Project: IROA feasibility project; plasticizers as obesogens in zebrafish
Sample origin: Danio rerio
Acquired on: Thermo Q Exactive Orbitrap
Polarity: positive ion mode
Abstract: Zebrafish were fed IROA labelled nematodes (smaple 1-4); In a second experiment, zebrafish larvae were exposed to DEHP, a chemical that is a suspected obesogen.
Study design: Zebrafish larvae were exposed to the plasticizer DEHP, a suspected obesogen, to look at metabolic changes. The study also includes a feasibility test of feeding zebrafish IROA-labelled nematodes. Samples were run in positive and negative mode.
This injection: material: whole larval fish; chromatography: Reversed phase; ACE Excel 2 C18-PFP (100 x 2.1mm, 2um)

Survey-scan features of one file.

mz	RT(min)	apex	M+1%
218.984	7.46	5.4e4	-
70.514	7.46	4.2e4	-
97.534	7.46	3.9e4	-
82.022	7.47	1.4e5	-
90.521	7.47	8.6e4	-
186.019	7.47	5.3e4	-
130.509	7.47	4.1e4	-
228.133	7.47	5.3e4	-
228.095	7.48	4.7e4	-
83.536	7.48	8.8e4	-
223.107	7.49	1.0e5	16
385.171	7.49	5.8e4	-
236.110	7.49	4.1e4	-
198.710	7.49	2.0e5	-
102.061	7.49	4.4e4	-
70.514	7.49	3.8e4	-
89.507	7.50	1.9e5	-
90.506	7.50	5.1e4	-
299.146	7.50	4.5e4	-
136.112	7.51	4.5e4	-
111.522	7.51	4.4e4	-
70.514	7.51	3.9e4	-
170.081	7.51	7.2e4	-
197.078	7.52	1.2e5	9
99.044	7.52	6.8e4	-
90.521	7.52	9.1e4	-
83.037	7.53	6.2e4	-
157.086	7.53	5.4e4	-
123.554	7.53	6.8e4	-
239.125	7.53	4.5e4	-
349.183	7.54	1.3e5	16
327.200	7.54	1.3e5	17
171.065	7.54	9.6e4	-
159.065	7.54	6.4e4	-
156.966	7.54	6.2e4	-
125.059	7.54	6.1e4	-
216.095	7.54	4.8e4	-
157.170	7.54	4.7e4	-
244.128	7.55	2.6e5	-
236.110	7.55	1.2e5	14
228.133	7.55	2.9e5	-
220.116	7.55	1.5e5	21
138.122	7.55	1.2e5	-
150.121	7.55	8.0e4	-
132.102	7.55	7.0e4	-
70.514	7.55	4.9e4	-
313.162	7.55	4.8e4	-
90.507	7.56	5.3e4	-
116.107	7.56	5.1e4	-
142.164	7.56	4.7e4	-
216.134	7.56	4.6e4	-
90.548	7.56	8.4e4	-
83.037	7.56	6.3e4	-
103.032	7.56	6.1e4	-
94.546	7.56	5.3e4	-
83.517	7.56	5.3e4	-
90.055	7.57	5.0e4	-
151.086	7.57	4.9e4	-
196.037	7.57	7.9e4	-
316.065	7.57	5.0e4	-
187.032	7.57	4.9e4	-
207.545	7.57	4.7e4	-
215.125	7.58	8.6e4	-
174.113	7.58	3.8e4	-
166.144	7.58	7.8e4	-
90.550	7.59	6.7e4	-
135.062	7.59	3.8e4	-
117.091	7.59	1.0e5	-
230.150	7.59	4.6e4	-
102.063	7.59	3.8e4	-
194.175	7.60	1.5e5	-
131.106	7.60	1.2e5	9
90.503	7.60	8.5e4	-
102.006	7.60	4.5e4	-
243.182	7.60	4.5e4	35
155.090	7.60	4.2e4	-
132.809	7.60	2.1e5	-
73.065	7.60	1.2e5	-
152.947	7.60	5.2e4	-
154.052	7.60	4.5e4	-
209.078	7.61	1.7e5	10
204.122	7.61	9.7e4	-
83.536	7.61	9.4e4	-
109.065	7.61	4.3e4	-
187.097	7.61	4.3e4	-
225.052	7.61	4.2e4	-
232.154	7.61	4.0e4	-
109.022	7.62	8.0e4	-
90.506	7.62	5.5e4	-
171.065	7.62	5.0e4	-
264.141	7.63	7.2e4	-
195.098	7.63	5.3e4	-
102.061	7.63	4.4e4	-
70.514	7.63	4.3e4	-
257.147	7.63	4.5e4	-
195.993	7.64	5.1e4	-
111.522	7.64	4.3e4	-
313.162	7.64	1.8e5	12
193.100	7.65	2.0e5	-
75.030	7.65	1.3e5	-
